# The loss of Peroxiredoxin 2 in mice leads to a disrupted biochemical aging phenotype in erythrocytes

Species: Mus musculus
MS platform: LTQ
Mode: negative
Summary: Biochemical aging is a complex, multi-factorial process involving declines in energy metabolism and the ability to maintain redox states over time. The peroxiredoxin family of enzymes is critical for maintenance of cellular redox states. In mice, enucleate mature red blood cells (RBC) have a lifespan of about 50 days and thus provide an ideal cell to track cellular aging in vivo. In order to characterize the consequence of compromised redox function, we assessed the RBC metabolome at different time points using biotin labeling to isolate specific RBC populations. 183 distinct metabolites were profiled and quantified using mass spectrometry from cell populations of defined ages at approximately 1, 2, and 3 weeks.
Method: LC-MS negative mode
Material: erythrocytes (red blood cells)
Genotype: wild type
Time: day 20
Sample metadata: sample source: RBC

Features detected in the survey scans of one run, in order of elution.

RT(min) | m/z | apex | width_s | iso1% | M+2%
1.51 | 227.9 | 6.2e3 | 3 | - | -
1.52 | 182.2 | 4.2e3 | 11 | - | -
1.52 | 378.2 | 4.2e3 | 2 | - | -
1.53 | 363.1 | 6.6e3 | 2 | - | -
1.53 | 181.1 | 3.5e3 | 6 | - | -
1.53 | 301.9 | 2.2e3 | 2 | - | -
1.53 | 240.1 | 1.9e3 | 4 | - | -
1.53 | 355.1 | 2.8e3 | 2 | - | -
1.53 | 242.2 | 2.2e3 | 2 | - | -
1.54 | 259.1 | 3.9e3 | 2 | 28 | -
1.54 | 237.2 | 3.4e3 | 3 | 24 | -
1.55 | 293.1 | 1.9e3 | 2 | - | -
1.56 | 132.2 | 4.5e3 | 8 | - | -
1.56 | 244.2 | 1.9e3 | 3 | - | -
1.56 | 156.3 | 1.7e3 | 3 | - | -
1.56 | 266.6 | 1.5e3 | 8 | - | -
1.56 | 353.3 | 1.5e3 | 3 | - | -
1.58 | 311.0 | 1.5e3 | 4 | - | -
1.59 | 330.5 | 1.8e3 | 14 | - | -
1.59 | 410.1 | 1.5e3 | 3 | - | -
1.59 | 328.3 | 1.4e3 | 5 | - | -
1.61 | 244.8 | 3.3e3 | 9 | 21 | -
1.61 | 236.2 | 3.2e3 | 3 | - | -
1.61 | 258.3 | 1.6e3 | 4 | - | -
1.62 | 299.1 | 1.7e3 | 2 | - | -
1.62 | 420.1 | 1.6e3 | 3 | - | -
1.64 | 120.3 | 4.0e3 | 21 | - | -
1.64 | 295.2 | 1.4e3 | 6 | - | -
1.64 | 330.3 | 1.3e3 | 3 | - | -
1.66 | 662.1 | 3.9e3 | 2 | 62 | -
1.66 | 190.2 | 2.9e3 | 6 | - | -
1.66 | 193.1 | 2.6e3 | 2 | - | -
1.66 | 244.3 | 2.0e3 | 3 | - | -
1.67 | 398.3 | 4.1e3 | 2 | - | -
1.67 | 228.1 | 3.4e3 | 2 | - | -
1.67 | 365.2 | 1.7e3 | 4 | - | -
1.68 | 380.9 | 2.0e3 | 3 | 26 | -
1.68 | 140.1 | 1.7e3 | 3 | - | -
1.68 | 363.1 | 1.3e3 | 9 | - | -
1.69 | 443.1 | 2.7e3 | 2 | 25 | -
1.69 | 251.2 | 2.6e3 | 3 | - | -
1.70 | 328.8 | 2.2e3 | 17 | - | -
1.70 | 300.3 | 1.7e3 | 2 | - | -
1.71 | 132.2 | 4.3e3 | 3 | - | -
1.71 | 662.2 | 3.5e3 | 2 | - | -
1.71 | 661.5 | 1.6e3 | 4 | - | -
1.72 | 383.2 | 2.0e3 | 2 | 39 | -
1.73 | 257.2 | 2.2e3 | 5 | - | -
1.73 | 420.9 | 2.2e3 | 2 | - | -
1.73 | 258.2 | 1.5e3 | 5 | - | -
1.74 | 250.6 | 2.2e3 | 5 | - | -
1.74 | 160.2 | 2.0e3 | 10 | - | -
1.74 | 204.1 | 1.3e3 | 11 | - | -
1.74 | 313.1 | 1.4e3 | 2 | - | -
1.74 | 262.8 | 1.3e3 | 3 | - | -
1.75 | 397.2 | 1.4e3 | 2 | - | -
1.77 | 330.5 | 1.7e3 | 6 | - | -
1.78 | 518.6 | 2.4e3 | 3 | - | -
1.79 | 434.1 | 6.9e3 | 3 | - | -
1.79 | 457.1 | 2.2e3 | 2 | - | -
1.82 | 350.7 | 1.5e3 | 5 | - | -
1.82 | 328.2 | 1.4e3 | 5 | - | -
1.82 | 329.3 | 1.4e3 | 4 | - | -
1.83 | 341.2 | 2.2e3 | 3 | - | -
1.83 | 250.6 | 2.0e3 | 3 | - | -
1.84 | 229.0 | 5.5e3 | 25 | - | -
1.84 | 387.1 | 2.1e3 | 2 | 30 | -
1.84 | 266.4 | 1.4e3 | 6 | - | -
1.84 | 194.2 | 4.8e3 | 4 | - | -
1.84 | 192.2 | 2.0e3 | 3 | - | -
1.84 | 207.0 | 1.9e3 | 5 | - | -
1.85 | 300.7 | 1.7e3 | 4 | - | -
1.87 | 244.3 | 1.7e3 | 6 | - | -
1.87 | 286.7 | 1.8e3 | 2 | - | -
1.88 | 324.1 | 2.2e3 | 3 | - | -
1.89 | 239.1 | 3.6e3 | 3 | - | -
1.89 | 480.7 | 3.2e3 | 1 | 28 | -
1.89 | 272.1 | 2.0e3 | 4 | - | -
1.89 | 276.0 | 1.6e3 | 3 | - | -
1.89 | 434.2 | 5.3e3 | 2 | - | -
1.89 | 268.1 | 2.7e3 | 3 | - | -
1.89 | 607.8 | 2.4e3 | 2 | 36 | 30
1.89 | 528.9 | 1.6e3 | 3 | 23 | -
1.89 | 275.1 | 1.6e3 | 3 | - | -
1.89 | 267.4 | 1.5e3 | 5 | - | -
1.90 | 345.0 | 1.1e4 | 3 | - | -
1.90 | 233.9 | 1.1e4 | 2 | 17 | -
1.90 | 367.2 | 6.9e3 | 2 | 17 | 6
1.90 | 233.2 | 6.6e3 | 3 | - | -
1.90 | 346.0 | 4.3e3 | 2 | 24 | -
1.90 | 208.1 | 3.7e3 | 2 | - | -
1.90 | 344.2 | 3.3e3 | 3 | - | -
1.90 | 224.1 | 1.5e3 | 8 | - | -
1.90 | 216.2 | 1.4e3 | 6 | - | -
1.91 | 170.2 | 4.2e3 | 4 | - | -
1.91 | 443.1 | 2.0e3 | 3 | 20 | -
1.92 | 217.0 | 2.8e3 | 4 | - | -
1.92 | 339.6 | 1.8e3 | 3 | - | -
1.93 | 223.1 | 5.5e3 | 2 | - | -
1.93 | 295.2 | 4.6e3 | 2 | 27 | -
